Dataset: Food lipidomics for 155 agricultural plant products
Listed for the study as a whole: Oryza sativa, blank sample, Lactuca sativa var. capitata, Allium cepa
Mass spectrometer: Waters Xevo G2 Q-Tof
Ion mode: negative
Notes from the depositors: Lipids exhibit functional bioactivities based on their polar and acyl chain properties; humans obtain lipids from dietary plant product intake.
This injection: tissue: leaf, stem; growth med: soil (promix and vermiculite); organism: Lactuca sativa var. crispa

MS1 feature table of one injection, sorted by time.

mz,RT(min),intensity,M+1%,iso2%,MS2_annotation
610.374,2.16,6.9e3,34,11,
493.294,2.16,5.2e3,27,7,
550.351,2.16,9.3e2,32,-,
494.294,2.21,7.8e2,-,-,
660.429,2.27,1.9e3,49,-,
100.933,2.27,1.1e3,-,-,
197.808,2.33,7.7e2,-,-,
770.456,2.33,3.1e3,-,-,
753.442,2.34,2.5e3,53,25,
743.421,2.34,1.1e3,-,-,
277.217,2.39,4.6e3,18,-,
219.847,2.39,9.4e2,-,-,
658.411,2.40,1.3e3,32,-,
782.461,2.42,1.8e3,51,-,
646.417,2.42,1.1e3,24,-,
646.425,2.42,1.5e3,-,-,
219.844,2.43,8.0e2,-,-,
645.417,2.43,3.0e3,-,-,
100.934,2.43,8.5e2,-,-,
636.426,2.46,2.9e3,42,9,
178.842,2.49,1.9e3,-,-,
746.464,2.50,2.8e3,-,-,
178.841,2.51,1.3e3,-,-,
747.465,2.52,1.1e3,-,-,
653.424,2.53,8.2e2,-,-,
652.421,2.54,1.9e3,-,-,
645.420,2.55,1.1e3,59,-,
635.391,2.55,9.5e2,-,-,
219.847,2.55,8.2e2,-,-,
634.409,2.57,2.0e3,-,-,
671.467,2.58,8.8e2,-,-,
872.526,2.60,8.8e2,-,-,
427.308,2.60,9.1e2,-,-,
872.537,2.61,7.8e2,-,-,
784.478,2.63,4.9e3,45,-,
176.841,2.64,9.0e2,-,-,
109.037,2.64,8.4e2,-,-,
279.231,2.67,5.6e3,23,-,
197.808,2.67,8.4e2,-,-,
219.846,2.67,7.9e2,-,-,
221.844,2.67,8.6e2,-,-,
176.843,2.68,1.2e3,-,-,
997.572,2.69,9.9e2,79,-,
967.562,2.70,1.1e3,-,-,
180.841,2.70,7.4e2,-,-,
100.933,2.70,9.4e2,-,-,
197.808,2.75,7.4e2,-,-,
760.477,2.78,4.5e3,43,-,
798.497,2.79,1.5e3,-,-,
799.489,2.80,7.5e2,-,-,
355.159,2.88,1.1e3,20,-,
176.843,2.88,1.0e3,-,-,
255.233,2.89,7.2e3,20,-,
840.538,2.89,9.3e2,-,-,
856.536,2.90,2.7e3,56,-,
219.847,2.90,7.4e2,-,-,
178.842,2.91,1.5e3,-,-,
158.976,2.91,7.7e2,-,-,
180.840,2.91,1.0e3,-,-,
833.511,2.94,7.4e2,-,-,
774.496,2.94,1.1e3,56,23,
805.511,2.95,1.1e3,52,-,
851.516,2.95,1.9e3,82,-,
805.520,2.95,1.2e3,-,-,
835.522,2.95,3.4e3,-,-,
841.492,2.95,1.1e3,81,-,
837.524,2.95,7.6e2,-,-,
825.496,2.96,1.4e3,-,-,
836.526,2.97,1.6e3,34,15,
789.515,2.97,9.1e2,49,-,
313.081,2.97,1.2e3,-,-,
787.502,2.97,8.0e2,-,-,
853.522,2.97,8.0e2,-,-,
841.479,2.97,7.4e2,-,-,
281.249,2.99,8.3e2,-,-,
109.040,3.02,7.4e2,-,-,
693.452,3.04,8.4e2,-,-,
695.471,3.05,7.4e2,-,-,
671.464,3.06,8.6e2,-,-,
946.597,3.06,9.2e2,-,-,
858.554,3.08,6.5e3,52,19,
842.552,3.09,1.9e3,47,-,
811.474,3.11,1.1e3,-,-,
842.562,3.12,1.2e3,-,-,
178.842,3.14,1.5e3,-,-,
734.478,3.14,1.0e3,43,-,
671.470,3.14,7.9e2,-,-,
619.424,3.16,7.9e3,40,12,
609.396,3.16,1.8e3,44,39,
822.531,3.17,7.4e2,-,-,
935.457,3.19,1.5e3,64,-,
837.485,3.21,1.1e5,52,21,
937.424,3.21,9.8e2,-,-,
853.484,3.22,1.3e3,-,-,
834.553,3.23,3.8e3,58,-,
787.470,3.23,9.8e2,-,-,
853.495,3.23,8.1e2,76,28,
818.556,3.24,1.3e3,48,-,
607.425,3.26,8.2e3,-,-,
597.395,3.26,1.3e3,-,-,
763.459,3.26,7.8e2,-,-,
109.040,3.27,7.5e2,-,-,
813.486,3.29,8.8e3,46,-,
619.424,3.30,1.5e4,43,-,
736.494,3.32,4.0e3,57,-,
765.473,3.32,2.8e3,34,-,
609.391,3.32,2.5e3,-,-,
633.438,3.33,8.7e2,-,-,
283.265,3.35,3.3e3,27,-,
824.547,3.35,2.7e3,43,-,
801.485,3.35,2.2e3,36,-,
937.478,3.37,1.3e3,81,-,
839.503,3.38,6.3e4,51,21,
621.439,3.39,2.1e4,41,10,
855.508,3.41,5.9e3,52,-,
789.485,3.42,1.1e3,60,20,
635.454,3.42,8.0e2,-,-,
611.410,3.44,2.2e3,-,-,
955.575,3.44,9.2e2,82,-,
176.846,3.45,9.6e2,-,-,
997.557,3.45,7.5e2,-,-,
865.515,3.46,2.5e3,-,-,
738.512,3.47,9.0e3,51,-,C41H74NO8P [M-H]-
705.453,3.48,6.4e3,54,17,
767.496,3.48,1.5e3,-,-,
800.554,3.48,1.0e3,-,-,
815.502,3.50,1.1e5,48,19,
998.571,3.50,2.7e3,48,25,
971.548,3.50,1.1e3,80,-,
981.583,3.53,1.8e5,60,21,
936.581,3.53,8.6e3,37,-,
995.602,3.53,4.1e3,-,-,
741.474,3.56,6.2e4,43,-,
841.516,3.56,1.5e4,-,-,
831.505,3.56,4.1e3,56,-,
1486.965,3.56,2.4e3,-,-,
791.499,3.60,3.3e3,48,-,
355.322,3.60,3.1e3,27,-,
743.489,3.62,6.5e4,44,-,PG 34:3; C40H73O10P [M-H]-
822.533,3.62,1.8e4,54,-,PC 36:6; C44H76NO8P [M+HCOO]-
1487.984,3.62,8.3e3,81,41,
734.479,3.62,6.9e3,-,-,PE 36:6; C41H70NO8P [M-H]-
1522.014,3.62,8.6e2,-,-,
843.419,3.64,1.6e3,-,-,
717.479,3.64,1.3e3,39,-,
817.517,3.67,4.4e4,43,-,
707.469,3.67,2.6e4,45,-,C40H68O8P-
730.549,3.67,1.4e4,-,-,C40H77NO10 [M-H]-
777.559,3.67,7.1e3,-,-,
1476.043,3.67,3.7e3,54,-,
829.520,3.67,1.6e3,-,-,
1563.009,3.67,1.5e3,-,-,
983.596,3.70,2.7e4,-,-,
834.525,3.70,2.4e4,-,-,
681.452,3.70,3.6e3,38,-,
798.527,3.70,9.4e2,-,-,
819.527,3.76,4.5e5,-,-,
821.534,3.76,7.2e4,23,-,
1595.061,3.76,8.1e3,-,-,
1518.014,3.76,2.6e3,-,-,
859.540,3.76,1.6e3,-,-,
824.544,3.80,1.6e4,51,-,
1521.028,3.80,9.0e3,-,-,
773.523,3.80,7.4e3,56,-,
843.531,3.80,3.8e3,60,-,
277.219,3.80,2.6e3,-,-,
1600.066,3.80,2.0e3,-,-,
745.502,3.83,3.3e4,44,-,PG 34:2; C40H75O10P [M-H]-
683.466,3.83,1.8e4,39,-,*OCC(COP(=O)(O)OC)O* with * = 2 chains; 34:3 in total; C38H69O8P [M-H]-
736.494,3.83,1.7e4,39,-,PE 36:5; C41H72NO8P [M-H]-
1457.981,3.83,1.9e3,110,-,
1429.966,3.83,1.7e3,77,-,
1494.013,3.83,1.2e3,-,-,
1456.986,3.83,9.1e2,-,-,
959.593,3.86,6.3e4,54,21,
709.482,3.86,1.8e4,43,-,*OCC(COP(=O)(O)OC)O* with * = 2 chains; 36:4 in total; C40H71O8P [M-H]-
719.486,3.86,8.4e3,49,-,
913.589,3.86,5.5e3,-,-,
760.557,3.89,2.6e4,-,-,C41H78NO11-
985.608,3.89,1.7e4,58,-,
714.553,3.89,1.0e4,-,-,C40H77NO9 [M-H]-
777.546,3.89,2.7e3,-,-,
1463.059,3.89,1.7e3,-,-,
800.543,3.95,3.4e4,46,17,PC 34:3; C42H78NO8P [M+HCOO]-
721.502,3.95,1.5e4,-,-,PG 32:0; C38H75O10P [M-H]-
723.507,3.95,2.0e3,-,-,
1498.039,3.95,1.6e3,-,-,
741.521,3.95,7.8e2,-,-,
821.540,3.98,6.3e4,53,17,
826.559,3.98,2.9e4,48,16,
712.491,3.98,1.7e4,53,-,PE 34:3; C39H72NO8P [M-H]-
383.354,3.98,5.7e3,24,-,
838.534,3.98,1.3e3,-,-,
1525.056,3.98,1.2e3,-,-,
685.480,4.02,3.0e4,44,10,C38H70O8P-
738.507,4.02,2.8e4,48,-,PE 36:4; C41H74NO8P [M-H]-
747.516,4.02,1.4e4,55,15,PG 34:1; C40H77O10P [M-H]-
861.550,4.02,3.6e3,61,15,
1434.001,4.02,1.3e3,-,-,
1371.960,4.02,9.8e2,-,-,
1520.048,4.02,8.6e2,-,-,
700.499,4.02,7.9e2,-,-,
961.610,4.08,3.5e4,56,-,
711.497,4.08,3.4e3,-,-,
964.620,4.08,1.7e3,-,-,
776.545,4.10,1.3e3,-,-,
872.592,4.10,7.5e2,33,-,
941.627,4.12,9.5e2,37,-,
852.573,4.12,8.2e2,47,-,
797.542,4.14,8.6e3,52,18,
802.560,4.15,5.2e4,48,13,
742.538,4.15,1.6e3,53,-,
1560.118,4.15,1.5e3,115,59,
1473.080,4.17,1.4e3,-,-,
1468.044,4.17,7.4e2,-,-,
661.483,4.19,8.0e2,-,-,
714.507,4.21,4.7e4,47,12,PE 34:2; C39H74NO8P [M-H]-
823.556,4.21,1.8e4,49,14,
987.625,4.21,5.7e3,62,-,
1493.064,4.21,3.3e3,89,-,
1430.014,4.21,1.6e3,75,-,
813.530,4.21,1.5e3,68,69,
841.554,4.21,9.5e2,-,-,
814.545,4.23,1.4e3,-,-,
687.500,4.25,3.2e3,43,11,
740.526,4.28,4.3e3,52,-,
963.629,4.31,4.7e3,58,19,
749.534,4.32,6.9e3,38,10,C40H79O10P [M-H]-
818.542,4.32,1.1e3,-,-,
967.500,4.32,1.1e3,-,-,
828.577,4.34,8.4e3,55,18,
178.842,4.34,2.7e3,-,-,
180.840,4.34,1.3e3,-,-,
967.514,4.34,1.1e3,-,-,
792.532,4.34,9.4e2,-,-,
713.514,4.35,5.0e3,-,-,
766.541,4.35,1.8e3,51,-,
176.844,4.35,1.5e3,-,-,
768.552,4.35,7.9e2,-,-,
100.933,4.35,7.5e2,-,-,
816.559,4.37,2.6e3,44,-,
789.532,4.37,2.5e3,52,40,
799.561,4.39,8.5e3,61,19,
854.591,4.39,1.1e3,-,-,
728.519,4.39,8.0e2,-,-,
411.388,4.40,7.4e2,-,-,
989.642,4.42,7.2e3,39,21,
1067.500,4.44,1.6e3,-,-,
1003.493,4.44,1.1e3,-,-,
970.515,4.44,1.0e3,61,-,
1001.540,4.44,9.8e2,-,-,
951.515,4.47,2.7e5,77,44,
965.531,4.47,7.2e3,77,-,
968.513,4.47,4.0e3,-,-,
825.577,4.47,3.3e3,68,-,
716.527,4.47,7.4e2,37,-,
941.486,4.48,1.5e3,78,93,
1095.386,4.48,7.9e2,51,54,
1065.489,4.50,3.1e3,81,-,
969.502,4.50,2.4e3,-,-,
995.532,4.50,1.3e3,-,-,
1002.545,4.50,8.0e2,-,-,
990.540,4.52,2.2e3,68,-,
989.539,4.52,1.9e3,-,-,
180.840,4.53,7.8e2,-,-,
804.577,4.54,5.0e3,54,19,
827.579,4.55,8.0e2,-,-,
739.538,4.56,8.4e2,-,-,
815.558,4.57,8.8e2,71,-,
1011.538,4.58,4.6e3,93,47,
828.565,4.58,1.3e3,-,-,
946.676,4.58,1.1e3,53,-,
828.581,4.58,1.2e3,-,-,
742.540,4.61,6.0e3,48,16,
178.840,4.65,9.5e2,-,-,
769.555,4.65,7.6e2,-,-,
830.594,4.66,1.1e4,51,-,PC 36:2; C44H84NO8P [M+HCOO]-
367.359,4.66,3.9e3,31,-,
768.556,4.66,2.2e3,34,-,
820.566,4.66,9.0e2,-,-,
581.525,4.67,2.0e3,37,-,
801.569,4.67,1.3e3,-,-,
969.511,4.72,9.6e2,69,28,
951.515,4.73,2.4e4,76,45,
1065.497,4.73,1.5e3,63,51,
991.534,4.73,1.4e3,50,29,
989.540,4.73,8.7e2,-,-,
941.496,4.73,7.7e2,-,-,
941.484,4.74,9.6e2,-,-,
805.590,4.75,1.4e3,67,12,
968.510,4.75,1.1e3,-,-,
1003.479,4.75,8.0e2,-,-,
741.542,4.79,1.1e3,42,-,
768.554,4.79,9.1e2,-,-,
860.648,4.81,1.5e4,52,20,C47H90NO12-
814.641,4.81,8.5e3,47,17,
912.607,4.81,2.0e3,59,-,
827.592,4.81,1.2e3,82,58,
850.619,4.83,7.0e3,45,46,
877.638,4.83,5.8e3,60,19,
974.624,4.83,2.1e3,87,24,
899.654,4.83,1.1e3,-,-,
886.661,4.84,2.8e3,86,-,
840.657,4.84,1.6e3,-,-,
903.657,4.84,1.4e3,-,-,
928.654,4.84,9.1e2,-,-,
178.842,4.87,2.8e3,-,-,
997.523,4.87,8.1e2,-,-,
876.640,4.87,2.1e3,-,-,
109.042,4.87,8.0e2,-,-,
100.934,4.88,1.0e3,-,-,
1017.676,4.88,1.0e3,-,-,
856.608,4.88,9.9e2,-,-,
814.560,4.88,9.2e2,-,-,
176.843,4.88,1.7e3,-,-,
828.574,4.88,8.4e2,-,-,
450.350,4.89,1.2e3,-,-,
180.839,4.89,1.1e3,-,-,
998.532,4.89,9.9e2,-,-,
953.515,4.90,9.1e2,-,-,
935.518,4.93,3.5e3,80,-,
450.343,4.93,9.3e2,-,-,
802.568,4.93,8.8e2,-,-,
832.606,4.94,1.3e3,-,-,
844.649,4.94,8.9e2,-,-,
912.670,4.94,1.0e3,-,-,
970.539,4.95,8.7e2,-,-,
158.976,4.95,7.6e2,-,-,
832.610,4.96,1.4e3,54,-,
997.521,4.96,9.7e2,81,-,
100.933,4.97,9.9e2,-,-,
840.576,4.98,1.2e3,-,-,
109.040,4.98,7.6e2,-,-,
531.439,4.99,2.6e3,32,-,
671.467,4.99,1.1e3,46,-,
197.811,4.99,7.6e2,-,-,
767.559,4.99,1.4e3,46,-,
531.444,5.00,2.4e3,-,-,
461.400,5.01,1.2e3,-,-,
695.464,5.01,1.0e3,-,-,
875.659,5.03,1.4e3,44,-,
828.660,5.03,1.2e3,76,-,
926.614,5.03,8.6e2,63,-,
874.663,5.04,2.9e3,57,21,
864.633,5.05,3.2e3,53,44,
892.655,5.05,1.0e3,-,-,
926.624,5.05,9.0e2,60,-,
770.572,5.06,2.8e3,54,-,
503.412,5.06,1.8e3,38,-,
796.584,5.06,8.7e2,-,-,
953.528,5.07,2.7e3,82,53,
828.647,5.07,8.8e2,70,-,
858.632,5.09,8.0e2,-,-,
969.524,5.10,3.5e3,77,54,
844.656,5.10,1.0e3,43,-,
693.451,5.11,1.5e3,-,-,
109.041,5.11,8.6e2,-,-,
533.459,5.11,1.9e3,43,-,
972.531,5.12,9.2e2,-,-,
834.617,5.12,7.7e2,-,-,
609.556,5.13,2.2e3,-,-,
842.591,5.14,2.0e3,44,-,
180.841,5.14,1.1e3,-,-,
841.585,5.14,1.0e3,-,-,
858.619,5.14,9.7e2,-,-,
695.471,5.15,9.7e2,-,-,
610.561,5.15,8.6e2,-,-,
883.539,5.15,1.1e3,48,-,
813.571,5.16,1.6e3,61,-,
688.565,5.16,4.9e3,44,40,
715.582,5.16,4.8e3,52,-,
813.581,5.16,1.8e3,-,-,
698.595,5.17,5.4e3,47,-,
652.589,5.17,3.9e3,45,-,
395.390,5.19,2.5e3,-,-,
955.530,5.19,2.2e3,-,-,
1545.127,5.19,1.5e3,141,96,
1287.921,5.20,3.2e3,116,-,
927.504,5.20,1.7e3,73,93,
938.779,5.20,1.6e3,-,-,
989.499,5.22,2.0e3,71,45,
937.534,5.24,4.0e5,73,42,
951.549,5.24,1.1e4,76,45,
954.533,5.24,4.0e3,-,-,
938.877,5.24,1.2e3,-,-,
956.526,5.26,1.4e3,-,-,
987.556,5.26,1.1e3,-,-,
981.535,5.26,8.2e2,-,-,
888.679,5.28,6.6e3,63,24,
1051.510,5.28,3.0e3,78,53,
842.673,5.28,2.6e3,72,-,
975.557,5.28,1.8e3,-,-,
988.563,5.28,1.1e3,-,-,
976.555,5.30,1.8e3,78,50,
1022.526,5.32,7.3e2,-,-,
878.649,5.33,2.1e3,-,-,
905.671,5.33,1.3e3,56,-,
1045.705,5.33,1.2e3,-,-,
997.556,5.36,5.1e3,74,50,
879.635,5.37,2.0e3,70,-,
